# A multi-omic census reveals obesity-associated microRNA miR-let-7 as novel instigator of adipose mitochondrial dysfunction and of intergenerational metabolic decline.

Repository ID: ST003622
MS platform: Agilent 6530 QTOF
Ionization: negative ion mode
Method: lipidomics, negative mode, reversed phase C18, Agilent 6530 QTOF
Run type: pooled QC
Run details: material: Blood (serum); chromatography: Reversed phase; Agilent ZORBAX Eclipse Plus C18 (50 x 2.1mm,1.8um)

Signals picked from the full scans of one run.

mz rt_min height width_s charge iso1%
690.994 8.84 1.1e3 16 - -
301.009 8.84 1.4e3 20 - -
745.001 8.84 1.2e3 4 - -
234.976 8.84 1.2e3 7 - -
101.000 8.85 1.9e3 8 - -
694.999 8.86 1.4e3 3 - -
203.029 8.87 1.5e3 6 - -
146.970 8.87 1.2e3 14 - -
335.034 8.88 1.9e3 64 - -
155.029 8.89 1.5e3 13 - -
499.035 8.89 1.3e3 27 - -
155.002 8.89 2.4e3 34 - -
321.003 8.90 2.4e3 49 - -
179.058 8.90 1.9e3 80 - -
352.214 8.90 1.3e3 65 - -
777.009 8.90 1.1e3 65 - -
708.658 8.91 1.5e3 4 - -
520.968 8.91 1.3e3 8 - -
240.978 8.92 1.4e3 6 - -
852.694 8.93 1.1e3 8 - -
421.158 8.94 1.9e3 11 - -
523.000 8.94 1.2e3 2 - -
378.100 8.94 1.1e3 25 - -
365.031 8.94 1.7e3 16 - -
605.003 8.94 1.4e3 31 - -
217.121 8.95 2.5e3 6 - -
602.976 8.95 1.3e3 92 - -
706.668 8.97 1.3e3 8 - -
160.059 8.97 1.2e3 28 - -
387.206 8.97 1.2e3 4 - -
239.000 8.97 1.1e3 2 - -
151.000 8.98 1.5e3 27 - -
768.705 8.98 1.6e3 9 1 52
708.675 8.98 1.6e3 15 - -
101.003 8.99 2.1e3 6 - -
234.976 8.99 1.3e3 24 - -
195.085 8.99 1.2e3 4 - -
288.025 9.00 1.6e3 5 - -
98.941 9.00 1.5e3 37 - -
822.678 9.00 1.1e3 8 - -
